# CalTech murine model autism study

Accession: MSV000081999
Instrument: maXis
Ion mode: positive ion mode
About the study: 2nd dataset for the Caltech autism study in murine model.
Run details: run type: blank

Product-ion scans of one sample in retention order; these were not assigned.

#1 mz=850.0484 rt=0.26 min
main peaks, above 20% of base peak: 808.0042, 850.0474. other peaks, below 20%: 175.9862, 182.9809, 227.9240, 359.9591, 451.9512, 543.9831, 675.9769, 676.9996, 693.9876, 807.8889, 808.9234, 809.0091.

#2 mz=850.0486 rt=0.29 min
main peaks, above 20% of base peak: 808.0013, 809.0065, 850.0432. other peaks, below 20%: 245.9335, 246.9096, 319.9316, 451.9554, 461.9997, 523.9555, 583.9712, 655.9761, 675.9758, 676.9945, 810.0228.

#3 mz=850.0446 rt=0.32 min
main peaks, above 20% of base peak: 808.0004, 850.0374. other peaks, below 20%: 245.9370, 254.9754, 319.9301, 543.9500, 563.9669, 675.9839, 694.0006, 696.0003, 807.8533, 808.9051, 809.0003, 810.0081.

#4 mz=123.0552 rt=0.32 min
main peaks, above 20% of base peak: 122.0202, 123.0551. other peaks, below 20%: 122.0601, 123.0130.

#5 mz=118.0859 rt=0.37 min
main peaks, above 20% of base peak: 118.0855. other peaks, below 20%: 116.9703, 118.0300, 118.1202.

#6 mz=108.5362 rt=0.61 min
main peaks, above 20% of base peak: 97.5129, 98.5119. other peaks, below 20%: 80.6486, 87.0043, 89.5074, 96.0132, 99.0046.

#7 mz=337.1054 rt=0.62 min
main peaks, above 20% of base peak: 337.1026. other peaks, below 20%: 97.1040, 134.9972, 165.9941, 201.0423, 252.0824, 259.0121, 263.9899, 279.0403, 282.8533, 300.8714, 314.2133, 327.9439, 331.2404.

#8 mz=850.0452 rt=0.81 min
main peaks, above 20% of base peak: 808.0000, 850.0446. other peaks, below 20%: 202.9177, 299.9141, 391.9281, 543.9733, 563.9674, 655.9915, 675.9798, 676.9897, 736.4299, 807.8889, 809.0004, 810.0143.

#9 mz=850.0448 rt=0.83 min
main peaks, above 20% of base peak: 808.0028, 850.0489. other peaks, below 20%: 248.9254, 299.9178, 339.9122, 367.9762, 543.9897, 590.7497, 675.9829, 694.9762, 695.9827, 807.8787, 808.9937, 809.0312.

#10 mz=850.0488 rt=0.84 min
main peaks, above 20% of base peak: 808.0028, 850.0469. other peaks, below 20%: 101.0315, 212.9175, 245.9388, 247.9368, 563.9613, 583.9724, 593.9989, 675.9771, 693.9896, 724.8371, 807.7675, 809.0029.

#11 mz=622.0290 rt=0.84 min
main peaks, above 20% of base peak: 622.0248. other peaks, below 20%: 166.1770, 182.9667, 232.9146, 245.9350, 247.9346, 289.9414, 309.9531, 351.9614, 393.9637, 477.9916, 494.0038, 540.0051, 558.0064.

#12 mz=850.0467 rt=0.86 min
main peaks, above 20% of base peak: 807.9995, 850.0472. other peaks, below 20%: 154.9984, 213.9746, 215.9464, 411.9392, 431.9517, 451.9507, 543.9536, 675.9816, 693.9744, 807.9138, 808.9965, 809.5983.

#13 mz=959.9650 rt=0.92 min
main peaks, above 20% of base peak: 922.0009, 957.9990, 959.9755. other peaks, below 20%: 135.0011, 339.0980, 529.7897, 533.9037, 622.8530, 711.4376, 727.8536, 756.9481, 760.6373, 776.8682, 829.9506.

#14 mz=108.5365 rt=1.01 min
main peaks, above 20% of base peak: 87.0033, 95.9296, 96.0073.

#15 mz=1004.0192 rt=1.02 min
main peaks, above 20% of base peak: 943.9889, 944.9940. other peaks, below 20%: 410.0331, 660.8879, 693.6108, 771.4117, 792.6698, 854.8824, 880.1362, 922.0162, 923.8395, 943.9169, 944.9426, 945.6953.

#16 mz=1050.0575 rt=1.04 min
main peaks, above 20% of base peak: 129.0526. other peaks, below 20%: 130.0547, 536.9120, 751.9332, 760.7644, 805.7109, 820.7736, 883.3495, 907.6993, 918.3369, 922.0054, 943.9820, 1004.8456, 1005.9323.

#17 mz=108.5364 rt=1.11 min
main peaks, above 20% of base peak: 98.5116. other peaks, below 20%: 86.9126, 86.9976, 103.5160.

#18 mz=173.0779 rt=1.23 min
main peaks, above 20% of base peak: 173.0766. other peaks, below 20%: 84.9594, 90.9050, 113.0980, 149.9382, 150.0132, 156.9479, 162.0086, 167.9470.

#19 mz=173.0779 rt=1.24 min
main peaks, above 20% of base peak: 150.0136, 173.0790. other peaks, below 20%: 84.9572, 90.9041, 119.0011, 120.9783, 125.9831, 131.9477, 132.0057, 138.9391, 141.9605, 149.9367, 149.9617, 162.0068.

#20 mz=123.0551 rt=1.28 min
main peaks, above 20% of base peak: 123.0566. other peaks, below 20%: 88.0209, 104.0082, 105.9341, 107.0713, 113.9658.

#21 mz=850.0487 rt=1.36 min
main peaks, above 20% of base peak: 808.0038, 850.0436. other peaks, below 20%: 175.9838, 245.9322, 327.9805, 451.9738, 563.9493, 583.9768, 655.9955, 727.1967, 792.0020, 807.6602, 809.0095, 809.9966.

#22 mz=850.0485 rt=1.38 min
main peaks, above 20% of base peak: 808.0008, 850.0451. other peaks, below 20%: 245.9370, 319.9276, 368.4186, 583.9716, 673.1977, 675.9778, 676.9873, 693.9911, 714.9138, 807.1449, 808.8530, 809.0039.

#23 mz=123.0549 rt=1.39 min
main peaks, above 20% of base peak: 123.0531. other peaks, below 20%: 88.0197, 97.0268, 104.0001, 111.0384, 113.9618.

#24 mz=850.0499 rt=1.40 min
main peaks, above 20% of base peak: 807.9988, 850.0444. other peaks, below 20%: 263.9431, 319.9281, 372.8785, 543.9589, 583.9692, 631.0976, 676.0017, 676.9827, 807.6754, 808.2821, 809.0074, 810.0122.

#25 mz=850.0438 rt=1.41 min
main peaks, above 20% of base peak: 808.0012, 809.0159, 850.0439. other peaks, below 20%: 246.9133, 248.9147, 543.9689, 563.9638, 583.9711, 638.2476, 675.9768, 686.3740, 787.1184, 807.8679, 810.0013.

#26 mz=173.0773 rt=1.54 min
main peaks, above 20% of base peak: 149.9374, 150.0123, 173.0760. other peaks, below 20%: 81.0349, 120.9779, 128.0064, 130.0400, 131.9305, 132.0076, 132.8848, 161.9922, 162.0039, 167.9296, 168.0216.

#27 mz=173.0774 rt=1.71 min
main peaks, above 20% of base peak: 150.0119, 173.0770. other peaks, below 20%: 97.9904, 114.9405, 125.9821, 146.0768, 146.9555, 146.9807, 149.9401, 151.0145, 161.9872, 162.0106.

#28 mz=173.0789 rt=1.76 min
main peaks, above 20% of base peak: 173.0780. other peaks, below 20%: 84.9568, 85.9663, 100.9877, 125.9899, 126.9290, 146.9942, 148.9778, 149.0214, 149.9413, 150.0179, 168.0301, 169.9085.

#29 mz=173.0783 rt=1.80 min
main peaks, above 20% of base peak: 84.9598, 173.0782. other peaks, below 20%: 90.9084, 110.1093, 113.9638, 122.0201, 131.9953, 143.9931, 150.0110, 162.0062, 164.9937, 166.9520.

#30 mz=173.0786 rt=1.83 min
main peaks, above 20% of base peak: 150.0123, 173.0790. other peaks, below 20%: 85.0129, 85.0664, 100.9978, 116.0712, 129.1297, 131.9294, 131.9973, 132.9069, 140.0566, 148.9762, 149.9404, 167.9413.

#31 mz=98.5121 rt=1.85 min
main peaks, above 20% of base peak: 87.0024, 96.0093. other peaks, below 20%: 86.8983, 90.9462, 97.0102.

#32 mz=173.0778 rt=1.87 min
main peaks, above 20% of base peak: 150.0137, 173.0800. other peaks, below 20%: 90.9005, 109.1000, 119.0006, 120.9819, 122.0155, 138.9856, 140.9466, 149.9406, 150.8369, 151.0228, 151.9372, 157.0843.

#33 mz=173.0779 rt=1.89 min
main peaks, above 20% of base peak: 150.0141, 173.0757. other peaks, below 20%: 78.9498, 115.0386, 129.0286, 130.0413, 131.0508, 131.9297, 132.0049, 132.9969, 149.9377, 149.9931, 151.0156, 167.9526.

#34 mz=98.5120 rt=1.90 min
main peaks, above 20% of base peak: 87.0032, 96.0093. other peaks, below 20%: 78.9326, 86.9817, 88.0219.

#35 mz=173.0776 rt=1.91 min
main peaks, above 20% of base peak: 150.0153, 173.0786. other peaks, below 20%: 120.0216, 122.0105, 131.9069, 132.0066, 133.9777, 151.0154, 162.9951, 166.0131.

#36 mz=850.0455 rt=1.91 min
main peaks, above 20% of base peak: 807.9958, 850.0535. other peaks, below 20%: 135.0017, 175.9911, 236.9556, 245.9381, 327.9734, 348.9750, 543.9661, 635.9664, 655.9792, 675.9984, 808.9244, 808.9996.

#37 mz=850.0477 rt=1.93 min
main peaks, above 20% of base peak: 808.0017, 850.0477. other peaks, below 20%: 175.9863, 245.9330, 319.9330, 378.9502, 432.0424, 543.9622, 563.9674, 675.9765, 695.9995, 807.8305, 807.9190, 809.0025.

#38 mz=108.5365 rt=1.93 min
main peaks, above 20% of base peak: 86.0057, 87.0016, 96.0086, 104.0165.

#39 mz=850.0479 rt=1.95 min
main peaks, above 20% of base peak: 808.0002, 809.0083, 850.0456. other peaks, below 20%: 299.9255, 312.0177, 432.9582, 461.9341, 471.9449, 543.9642, 583.9790, 675.9868, 676.9783, 718.9307, 808.9447.

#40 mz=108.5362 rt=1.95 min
main peaks, above 20% of base peak: 87.0040, 95.0332, 96.0100, 105.0121.

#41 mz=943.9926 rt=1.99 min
main peaks, above 20% of base peak: 943.9925. other peaks, below 20%: 211.0956, 282.8942, 297.9162, 345.9890, 446.0951, 481.9637, 507.5102, 543.3248, 558.7720, 666.0676, 692.6121, 729.8107, 811.4800.

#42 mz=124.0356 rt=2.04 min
main peaks, above 20% of base peak: 84.9594, 99.9476, 114.9576.

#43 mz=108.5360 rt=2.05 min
main peaks, above 20% of base peak: 87.0099, 95.0102, 96.0099, 98.0051, 105.0147.

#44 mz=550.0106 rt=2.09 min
main peaks, above 20% of base peak: 133.9688, 526.5020, 526.9853, 527.4829. other peaks, below 20%: 115.9670, 116.0315, 131.0049, 190.0188, 321.8864, 380.9639, 381.0130, 417.9868, 438.8962, 441.5031.

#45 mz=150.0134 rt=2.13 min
main peaks, above 20% of base peak: 150.0135. other peaks, below 20%: 91.0526, 99.0029, 101.0187, 101.0585, 102.8799, 105.0287, 121.0246.

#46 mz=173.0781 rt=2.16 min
main peaks, above 20% of base peak: 143.9962, 150.0131, 173.0780. other peaks, below 20%: 118.9991, 128.9854, 131.9310, 148.9762, 150.8962, 151.0230, 165.0073, 168.9986.

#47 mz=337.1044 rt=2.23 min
main peaks, above 20% of base peak: 337.1024. other peaks, below 20%: 98.9805, 160.0070, 164.9617, 193.0019, 207.9270, 233.0428, 240.9268, 242.8569, 249.9502, 270.1113, 276.9998, 278.9890, 335.1923.

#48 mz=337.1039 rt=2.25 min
main peaks, above 20% of base peak: 337.1011. other peaks, below 20%: 112.0753, 199.0033, 204.0063, 236.9689, 262.9180, 264.9207, 269.9899, 282.1088, 286.9538, 295.9309, 315.0129, 319.3033, 333.9718.

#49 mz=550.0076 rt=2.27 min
main peaks, above 20% of base peak: 115.9606, 526.5109, 526.9954, 527.4948, 536.0033. other peaks, below 20%: 118.9986, 154.0136, 167.0819, 257.0004, 366.0060, 528.5134, 528.5502, 529.0034, 547.5150.

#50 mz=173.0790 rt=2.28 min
main peaks, above 20% of base peak: 149.9401, 150.0135, 173.0774. other peaks, below 20%: 90.9744, 97.9669, 101.9953, 122.0190, 131.9283, 132.0082, 139.0592, 146.0418, 149.0293, 167.9513.

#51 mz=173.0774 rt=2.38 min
main peaks, above 20% of base peak: 150.0118, 173.0777. other peaks, below 20%: 84.9602, 95.0848, 122.0198, 131.9322, 143.9924, 149.9422, 153.9529, 167.9233, 167.9499.

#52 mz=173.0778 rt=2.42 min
main peaks, above 20% of base peak: 132.0040, 149.9318, 150.0118, 173.0796. other peaks, below 20%: 84.9461, 84.9591, 90.9017, 131.9251, 133.0067, 143.9930, 148.9456, 148.9743, 156.8907, 165.0107.

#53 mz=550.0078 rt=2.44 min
main peaks, above 20% of base peak: 115.9589, 526.0057, 526.9909, 528.0018, 535.5139. other peaks, below 20%: 151.9698, 187.8731, 416.9618, 488.8701, 496.4721, 526.5021, 526.5302, 538.5212, 548.0289.

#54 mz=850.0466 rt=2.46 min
main peaks, above 20% of base peak: 808.0022, 850.0526. other peaks, below 20%: 134.9949, 157.0911, 337.9405, 348.0043, 521.9825, 526.9969, 563.9648, 637.8262, 676.0002, 695.9960, 757.7607, 809.0002.

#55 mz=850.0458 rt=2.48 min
main peaks, above 20% of base peak: 808.0029, 850.0458. other peaks, below 20%: 231.9046, 299.9267, 319.9385, 431.9441, 435.0734, 471.9580, 543.9611, 563.9613, 598.9831, 655.9778, 675.9818, 808.9960.

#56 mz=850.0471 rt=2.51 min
main peaks, above 20% of base peak: 807.9991, 850.0494. other peaks, below 20%: 83.0120, 236.9589, 245.9363, 339.9214, 399.8310, 563.9597, 675.9813, 676.9718, 706.2083, 740.8552, 807.8742, 809.0017.

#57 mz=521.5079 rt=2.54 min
main peaks, above 20% of base peak: 498.4891, 507.4998. other peaks, below 20%: 194.9787, 237.0388, 327.9860, 351.9847, 405.0649, 439.4327, 454.9420, 460.0040, 499.9544, 508.9996, 511.0201, 518.4863.

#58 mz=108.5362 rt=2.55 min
main peaks, above 20% of base peak: 98.5119. other peaks, below 20%: 87.0013, 87.5061, 97.5152, 100.3265, 105.0169.

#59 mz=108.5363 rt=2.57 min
main peaks, above 20% of base peak: 87.0056. other peaks, below 20%: 96.0078.

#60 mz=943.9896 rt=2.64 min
main peaks, above 20% of base peak: 943.9941. other peaks, below 20%: 285.9930, 387.9618, 426.0291, 431.9798, 434.8028, 468.7961, 513.1508, 611.2541, 695.9009, 744.2675, 761.8948, 830.8438, 862.7576.

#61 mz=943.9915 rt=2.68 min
main peaks, above 20% of base peak: 943.9835. other peaks, below 20%: 232.0094, 397.2055, 402.8731, 476.9210, 497.7234, 553.2017, 569.0760, 659.9917, 708.3608, 708.8314, 762.5694, 837.8314, 861.3900.

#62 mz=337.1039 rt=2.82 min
main peaks, above 20% of base peak: 337.1031. other peaks, below 20%: 138.1307, 167.0256, 185.1298, 191.0217, 191.1404, 192.9668, 205.0289, 222.9230, 225.0422, 278.9458, 299.1958, 313.1896.

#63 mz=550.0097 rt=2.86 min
main peaks, above 20% of base peak: 149.0137, 395.4787, 433.9447, 453.9476, 526.5131, 526.9870. other peaks, below 20%: 133.9723, 193.0774, 236.9915, 268.9232, 375.1035, 456.3335, 527.1815, 527.4911.

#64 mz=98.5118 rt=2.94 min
main peaks, above 20% of base peak: 87.0049, 96.0087. other peaks, below 20%: 86.0070, 86.9912, 90.9467, 95.0034, 95.0315.

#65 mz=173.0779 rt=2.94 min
main peaks, above 20% of base peak: 149.9378, 150.0128, 173.0784. other peaks, below 20%: 101.9831, 130.9656, 131.9313, 132.0021, 137.9660, 140.0325, 147.0775, 148.0206, 154.9397, 167.0183, 167.9482.

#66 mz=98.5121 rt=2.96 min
main peaks, above 20% of base peak: 77.9977, 87.0039, 96.0068.

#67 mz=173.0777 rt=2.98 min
main peaks, above 20% of base peak: 150.0127, 173.0769. other peaks, below 20%: 90.9041, 113.0924, 118.9801, 122.0158, 125.9839, 130.0435, 131.9938, 143.9725, 149.9362, 155.1444, 160.9882, 168.0249.

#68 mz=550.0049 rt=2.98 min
main peaks, above 20% of base peak: 526.5076, 526.9926, 527.4833. other peaks, below 20%: 185.9406, 229.9219, 297.2400, 321.9343, 328.7834, 417.9972, 454.9776, 458.0144, 529.0626, 538.4990, 545.9547.

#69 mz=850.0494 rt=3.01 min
main peaks, above 20% of base peak: 808.0031, 850.0494. other peaks, below 20%: 182.9694, 225.8309, 245.9383, 451.9469, 523.9536, 591.9647, 635.9717, 675.9722, 807.8300, 807.8860, 809.0004, 810.0028.

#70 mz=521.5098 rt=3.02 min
main peaks, above 20% of base peak: 95.0098, 498.2282, 498.4905, 507.4972, 516.5143. other peaks, below 20%: 186.9945, 294.8953, 300.9490, 313.1878, 439.0639, 465.3984, 507.4333, 508.0097, 519.0006.

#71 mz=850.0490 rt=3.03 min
main peaks, above 20% of base peak: 808.0005, 850.0494. other peaks, below 20%: 419.4499, 431.9429, 451.9445, 523.9582, 543.9653, 563.9701, 600.4582, 615.9733, 675.9908, 766.7181, 807.9108, 809.0028.

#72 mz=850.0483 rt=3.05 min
main peaks, above 20% of base peak: 808.0014, 850.0519. other peaks, below 20%: 319.9332, 359.9445, 471.9519, 563.9576, 583.9695, 655.9777, 675.9852, 695.9867, 728.4627, 807.8583, 808.9348, 809.0031.

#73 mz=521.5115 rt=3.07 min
main peaks, above 20% of base peak: 422.0776, 498.4939, 507.4910. other peaks, below 20%: 207.0170, 238.9424, 243.9481, 323.8911, 350.9819, 395.4799, 470.0703, 507.9406, 509.9966, 511.5192, 516.4956.

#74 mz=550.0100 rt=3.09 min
main peaks, above 20% of base peak: 412.9883, 527.0005. other peaks, below 20%: 117.9603, 133.9721, 155.0852, 213.0014, 247.9415, 269.2439, 381.8597, 413.9287, 453.9363, 483.0550, 485.0804, 511.5052.

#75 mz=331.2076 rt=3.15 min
main peaks, above 20% of base peak: 331.2081. other peaks, below 20%: 149.0527, 170.9882, 187.9559, 221.0022, 267.2262, 275.8477, 291.8857, 311.1644, 312.9829, 315.0899, 315.2096, 329.1877.

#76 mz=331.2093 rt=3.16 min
main peaks, above 20% of base peak: 331.2074. other peaks, below 20%: 133.0651, 175.9546, 189.9926, 224.0619, 233.0361, 234.1492, 253.0807, 280.0229, 287.8390, 302.9528, 314.9299, 320.9627, 329.1972.

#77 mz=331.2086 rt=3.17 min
main peaks, above 20% of base peak: 331.2057. other peaks, below 20%: 148.0054, 149.0071, 149.0572, 189.0065, 221.0174, 237.9970, 239.2419, 245.0239, 262.9752, 276.0785, 284.9424, 329.1420, 329.1949.

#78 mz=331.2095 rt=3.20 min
main peaks, above 20% of base peak: 149.0598, 329.1945, 331.2060. other peaks, below 20%: 105.0338, 159.0935, 166.9714, 168.9861, 178.0013, 178.1003, 185.9738, 263.0635, 264.9958, 285.9810, 308.9780.

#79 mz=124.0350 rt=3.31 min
main peaks, above 20% of base peak: 100.0333, 101.0211, 124.0388.

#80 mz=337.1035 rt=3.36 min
main peaks, above 20% of base peak: 337.0993. other peaks, below 20%: 169.9738, 219.0325, 259.0343, 275.9651, 277.0854, 281.0279, 295.1977, 303.0842, 323.7609, 324.1320, 329.1155, 333.1200, 335.0864.

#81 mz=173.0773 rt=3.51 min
main peaks, above 20% of base peak: 150.0130, 173.0782. other peaks, below 20%: 90.9039, 105.0129, 112.0336, 114.9708, 132.0020, 133.9285, 149.9399, 151.9379, 162.0041, 167.9489, 168.9491.

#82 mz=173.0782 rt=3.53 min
main peaks, above 20% of base peak: 84.9586, 150.0131, 173.0775. other peaks, below 20%: 118.9986, 129.0439, 131.9300, 132.9283, 135.0045, 136.9932, 149.9409, 151.9543, 168.0048, 168.0264, 169.9733.

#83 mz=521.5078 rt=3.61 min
main peaks, above 20% of base peak: 498.4925, 507.4997. other peaks, below 20%: 206.9453, 274.9910, 294.9385, 331.2114, 339.0494, 382.8889, 433.4420, 455.4199, 498.9727, 508.0026, 516.4834, 519.0056.

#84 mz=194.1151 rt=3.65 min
main peaks, above 20% of base peak: 135.0490, 194.1139. other peaks, below 20%: 84.9598, 87.0447, 98.9841, 129.9476, 134.8854, 154.0543, 164.9888, 172.9782, 179.0167, 181.0041, 191.1064.

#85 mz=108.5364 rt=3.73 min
main peaks, above 20% of base peak: 97.5146, 98.5116. other peaks, below 20%: 77.9997, 86.5070, 87.0031, 95.0684, 96.4933, 104.5291.

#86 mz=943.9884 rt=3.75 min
main peaks, above 20% of base peak: 943.9927. other peaks, below 20%: 270.1846, 313.9955, 314.1531, 401.4857, 428.9202, 436.9764, 552.7994, 567.3906, 576.9604, 673.3463, 690.0236, 939.6139, 940.9852.

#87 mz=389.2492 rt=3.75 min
main peaks, above 20% of base peak: 315.0879, 389.2514. other peaks, below 20%: 179.1778, 190.9663, 193.9658, 217.0603, 239.2209, 244.0343, 258.8841, 302.9890, 309.0511, 314.9980, 344.9920, 387.2294.

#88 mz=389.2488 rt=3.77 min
main peaks, above 20% of base peak: 389.2500. other peaks, below 20%: 148.0972, 174.9589, 194.9055, 233.1144, 243.9321, 254.0978, 257.9236, 278.1119, 294.9670, 314.9646, 316.9970, 337.3257, 356.2430.

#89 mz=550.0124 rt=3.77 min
main peaks, above 20% of base peak: 95.0084, 133.9710, 526.5104, 526.9954, 527.4999. other peaks, below 20%: 121.9941, 151.0102, 247.9292, 358.9463, 416.0152, 430.9888, 499.9519, 519.5092, 546.9733.

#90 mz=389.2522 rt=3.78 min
main peaks, above 20% of base peak: 389.2503. other peaks, below 20%: 203.9768, 218.9845, 258.9307, 283.7574, 295.1876, 297.1100, 333.0186, 343.1880, 344.1231, 360.0266, 364.9096, 373.3617, 387.2368.

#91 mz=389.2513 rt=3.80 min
main peaks, above 20% of base peak: 387.2334, 389.2499. other peaks, below 20%: 207.0156, 214.1419, 251.9295, 269.0912, 270.8977, 283.9056, 309.0699, 328.9409, 356.1302, 373.1838, 374.9235, 387.2757.
